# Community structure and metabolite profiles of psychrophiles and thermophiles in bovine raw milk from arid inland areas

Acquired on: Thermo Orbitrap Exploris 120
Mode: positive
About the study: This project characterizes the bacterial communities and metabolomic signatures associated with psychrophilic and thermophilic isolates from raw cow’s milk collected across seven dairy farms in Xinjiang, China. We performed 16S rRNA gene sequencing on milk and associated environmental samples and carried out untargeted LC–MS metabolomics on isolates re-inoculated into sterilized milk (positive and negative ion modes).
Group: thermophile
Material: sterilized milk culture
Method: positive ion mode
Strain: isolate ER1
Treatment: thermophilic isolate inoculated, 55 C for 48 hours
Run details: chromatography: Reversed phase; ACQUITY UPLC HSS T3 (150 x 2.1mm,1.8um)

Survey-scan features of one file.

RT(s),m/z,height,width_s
60,140.988,4.4e4,9
60,124.976,4.3e4,15
60,119.528,3.4e4,9
60,168.983,1.4e5,10
60,120.024,1.4e5,10
60,135.992,4.2e4,14
60,193.989,3.8e4,24
60,111.522,8.5e4,10
60,102.013,5.1e4,3
61,181.033,8.5e4,6
61,110.522,8.1e4,8
61,131.950,6.7e4,13
61,105.520,4.1e4,8
61,123.040,3.5e4,11
61,142.966,4.5e5,13
61,190.988,3.8e5,17
61,170.982,2.8e5,17
61,112.018,2.6e5,2
61,186.009,1.0e5,8
62,141.003,3.4e4,6
62,159.013,2.1e5,6
62,162.993,1.0e5,10
62,102.013,5.3e4,6
62,180.034,8.2e4,7
62,163.133,5.3e4,169
63,111.968,1.8e5,6
63,144.997,1.6e5,8
63,183.028,4.7e4,7
63,144.982,3.1e5,12
63,214.004,1.6e5,15
63,115.964,2.2e5,3
63,166.018,5.8e4,7
63,170.010,5.4e4,7
63,169.013,4.7e4,6
64,111.984,6.6e4,17
64,167.017,5.8e4,7
64,196.008,1.4e5,9
64,172.992,1.4e5,8
64,173.977,5.3e4,14
64,180.990,5.8e4,144
65,132.102,1.7e5,4
65,178.123,8.6e4,4
65,149.956,7.5e4,19
65,154.982,4.6e4,10
65,149.023,3.1e5,96
65,149.961,5.0e4,13
66,124.956,6.8e4,12
66,144.957,3.9e4,8
66,115.964,2.4e5,3
66,276.897,1.8e5,41
66,133.975,4.4e4,29
67,304.892,1.4e5,18
67,161.970,8.9e4,16
67,306.892,4.4e4,5
67,238.928,3.4e4,5
67,184.986,2.7e5,45
67,303.884,1.9e5,7
67,259.894,1.2e5,23
67,275.889,8.2e4,10
67,112.976,5.6e4,21
67,142.959,4.7e4,14
67,131.974,3.1e5,156
67,204.967,1.4e5,79
67,139.963,1.2e5,101
67,124.087,4.7e5,3
67,163.940,8.2e4,58
67,145.954,4.8e4,11
67,185.983,4.7e4,6
67,198.978,3.7e4,5
68,128.951,2.7e5,20
68,282.910,1.6e5,43
68,117.960,1.1e5,34
68,123.055,8.3e4,3
68,247.167,2.1e5,3
68,241.884,1.4e5,27
68,124.039,1.2e5,3
68,182.962,1.2e5,46
68,369.352,1.1e5,24
68,180.102,8.8e4,2
68,316.103,8.0e4,2
68,163.123,7.6e4,2
68,163.973,6.2e4,2
68,182.081,5.6e4,2
68,385.344,5.2e4,2
68,152.057,5.1e4,2
68,135.945,4.9e4,75
68,137.046,4.9e4,3
68,168.123,4.3e4,1
68,178.072,4.3e4,2
68,204.087,4.2e4,3
68,186.076,4.1e4,3
68,112.967,4.1e4,31
68,170.488,4.1e4,15
68,102.128,4.0e4,2
68,193.139,3.9e4,2
68,166.973,3.8e4,2
68,200.972,4.9e5,148
68,132.102,4.9e5,3
68,158.154,4.3e5,2
68,151.096,3.5e5,2
68,164.972,2.8e5,2
68,222.113,2.4e5,3
68,130.050,2.1e5,7
68,162.971,1.9e5,2
68,521.335,1.7e5,2
68,169.977,1.7e5,19
68,140.987,1.5e5,2
68,268.104,1.5e5,2
68,127.039,1.4e5,5
68,205.999,1.4e5,2
68,156.138,1.4e5,2
68,352.124,1.3e5,2
68,334.113,1.3e5,2
68,160.972,1.2e5,2
68,108.081,1.1e5,2
68,125.071,1.0e5,2
68,407.152,9.6e4,2
68,252.109,9.3e4,2
68,184.961,8.8e4,76
68,230.982,8.3e4,2
68,264.704,7.6e4,2
68,102.091,7.4e4,2
68,146.961,7.4e4,27
68,573.369,6.0e4,2
68,238.144,5.9e4,2
68,180.088,5.7e4,2
68,161.973,5.3e4,2
68,180.982,5.2e4,1
68,163.965,5.1e4,8
68,206.175,5.0e4,2
68,136.062,4.9e4,3
68,286.717,4.8e4,2
68,139.050,4.6e4,2
68,203.971,3.8e4,2
68,242.892,3.7e4,4
68,205.000,3.7e4,2
68,236.128,3.6e4,2
68,203.178,3.5e4,3
68,242.691,3.5e4,1
69,110.020,5.5e5,3
69,173.078,5.3e5,2
69,122.096,2.9e5,2
69,203.998,1.1e5,2
69,155.975,7.6e4,61
69,252.159,6.9e4,2
69,166.097,6.8e4,3
69,279.232,5.8e4,138
69,128.107,5.4e4,3
69,168.975,5.1e4,2
69,201.972,4.5e4,5
69,166.086,3.7e4,3
69,136.076,3.4e4,2
69,100.014,1.2e5,42
69,148.018,8.1e4,144
69,208.133,5.2e4,3
69,224.988,4.9e4,14
69,125.986,1.8e5,3
69,176.013,8.1e4,156
69,217.998,4.5e4,45
69,138.091,4.0e4,3
69,302.196,3.6e5,3
69,392.288,6.3e4,190
69,125.964,3.5e4,10
70,156.991,7.3e4,57
70,158.003,4.5e5,182
70,154.967,1.6e5,165
70,244.191,8.6e4,2
70,155.994,4.1e4,29
71,221.170,1.9e5,4
71,125.986,1.5e5,3
71,181.992,5.3e4,14
71,181.026,4.1e5,3
71,198.053,9.5e4,3
71,203.008,8.5e4,3
71,183.989,5.5e4,138
71,226.084,5.2e4,3
72,113.017,5.5e4,12
72,110.522,7.5e4,7
72,144.138,5.6e4,3
72,177.014,3.4e4,7
72,158.977,4.2e4,14
73,153.998,1.7e5,16
73,158.986,3.5e4,29
73,174.976,4.9e4,62
74,102.013,4.2e4,4
74,232.980,2.6e5,3
74,217.957,8.2e4,3
74,209.964,4.7e4,3
75,115.964,2.2e5,4
75,128.971,4.8e4,52
75,102.013,4.4e4,8
75,116.016,3.5e5,2
75,125.986,1.5e5,5
77,346.222,8.3e4,4
77,217.105,4.5e5,3
78,169.998,3.8e4,27
78,133.086,3.5e4,3
78,199.988,3.5e5,117
78,128.951,1.5e5,24
78,159.965,1.2e5,86
